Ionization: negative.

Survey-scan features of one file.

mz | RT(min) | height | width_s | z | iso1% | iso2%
324.765 | 17.83 | 1.8e2 | 2 | - | - | -
140.870 | 17.83 | 1.4e2 | 2 | - | - | -
157.930 | 17.83 | 8.9e1 | 2 | - | - | -
172.831 | 17.83 | 4.7e2 | 4 | - | - | -
168.836 | 17.83 | 4.1e2 | 3 | - | - | -
174.830 | 17.83 | 2.4e2 | 4 | - | - | -
170.834 | 17.84 | 3.3e2 | 5 | - | - | -
102.949 | 17.84 | 1.0e2 | 2 | - | - | -
253.835 | 17.84 | 6.2e1 | 2 | - | - | -
115.922 | 17.85 | 7.1e1 | 4 | - | - | -
100.934 | 17.85 | 5.7e1 | 2 | - | - | -
125.874 | 17.86 | 1.8e2 | 6 | - | - | -
116.928 | 17.86 | 1.7e2 | 6 | - | - | -
206.827 | 17.86 | 6.0e1 | 3 | - | - | -
166.835 | 17.87 | 7.8e1 | 3 | - | - | -
163.843 | 17.87 | 5.0e1 | 8 | - | - | -
201.802 | 17.88 | 2.8e2 | 2 | - | - | -
193.819 | 17.88 | 1.4e2 | 2 | - | - | -
158.848 | 17.88 | 1.2e2 | 2 | - | - | -
241.800 | 17.88 | 8.4e1 | 3 | - | - | -
267.744 | 17.88 | 7.5e1 | 2 | - | - | -
198.813 | 17.88 | 6.0e1 | 3 | - | - | -
176.838 | 17.89 | 1.0e2 | 4 | - | - | -
141.870 | 17.89 | 8.0e1 | 5 | - | - | -
178.836 | 17.89 | 8.0e1 | 3 | - | - | -
279.768 | 17.89 | 6.0e1 | 4 | - | - | -
277.772 | 17.89 | 5.9e1 | 3 | - | - | -
143.868 | 17.89 | 4.3e1 | 3 | - | - | -
127.872 | 17.90 | 1.2e2 | 7 | - | - | -
128.878 | 17.90 | 7.0e1 | 8 | - | - | -
126.882 | 17.91 | 9.2e1 | 8 | - | - | -
287.799 | 17.91 | 6.1e1 | 6 | - | - | -
297.828 | 17.94 | 5.6e1 | 10 | - | - | -
136.873 | 17.94 | 4.0e1 | 6 | - | - | -
180.903 | 17.94 | 7.4e1 | 8 | - | - | -
103.919 | 17.94 | 3.5e1 | 11 | - | - | -
208.838 | 17.94 | 3.4e1 | 6 | - | - | -
173.873 | 17.95 | 8.0e1 | 11 | - | - | -
136.911 | 17.95 | 7.6e1 | 9 | - | - | -
560.679 | 17.95 | 4.2e1 | 3 | - | - | -
182.898 | 17.95 | 3.6e1 | 7 | - | - | -
469.775 | 17.96 | 5.4e1 | 5 | - | - | -
420.788 | 17.96 | 4.7e1 | 11 | - | - | -
541.707 | 17.96 | 4.7e1 | 4 | - | - | -
480.710 | 17.96 | 3.4e1 | 2 | - | - | -
687.631 | 17.97 | 4.1e1 | 7 | - | - | -
145.934 | 17.97 | 3.7e1 | 4 | - | - | -
334.794 | 17.98 | 5.1e1 | 3 | - | - | -
102.949 | 17.99 | 1.5e2 | 19 | - | - | -
570.711 | 17.99 | 7.4e1 | 14 | - | - | -
469.782 | 17.99 | 5.7e1 | 13 | - | - | -
615.696 | 17.99 | 5.1e1 | 8 | - | - | -
424.782 | 17.99 | 4.9e1 | 5 | - | - | -
137.011 | 17.99 | 3.7e1 | 7 | - | - | -
654.638 | 18.00 | 4.1e1 | 6 | - | - | -
364.799 | 18.00 | 4.1e1 | 5 | - | - | -
408.787 | 18.00 | 3.9e1 | 4 | - | - | -
190.928 | 18.00 | 1.3e2 | 15 | - | - | -
352.854 | 18.00 | 6.1e1 | 15 | - | - | -
174.876 | 18.00 | 5.3e1 | 7 | - | - | -
537.718 | 18.00 | 4.0e1 | 8 | - | - | -
146.938 | 18.01 | 1.3e2 | 16 | - | - | -
307.856 | 18.01 | 1.1e2 | 11 | - | - | -
218.869 | 18.01 | 6.0e1 | 18 | - | - | -
263.867 | 18.02 | 1.2e2 | 13 | - | - | -
217.862 | 18.03 | 1.0e2 | 14 | - | - | -
173.869 | 18.03 | 8.0e1 | 9 | - | - | -
145.930 | 18.03 | 4.5e1 | 13 | - | - | -
453.783 | 18.04 | 6.2e1 | 9 | - | - | -
716.633 | 18.04 | 3.6e1 | 7 | - | - | -
174.880 | 18.08 | 4.4e1 | 8 | - | - | -
137.009 | 18.09 | 5.1e1 | 18 | - | - | -
217.860 | 18.20 | 5.2e1 | 5 | - | - | -
137.011 | 18.32 | 4.1e1 | 6 | - | - | -
146.937 | 18.44 | 4.7e1 | 13 | - | - | -
102.950 | 18.51 | 6.0e1 | 4 | - | - | -
137.008 | 18.52 | 4.8e1 | 17 | - | - | -
137.007 | 18.67 | 4.7e1 | 5 | - | - | -
137.011 | 18.81 | 4.9e1 | 8 | - | - | -
137.009 | 18.96 | 5.4e1 | 20 | - | - | -
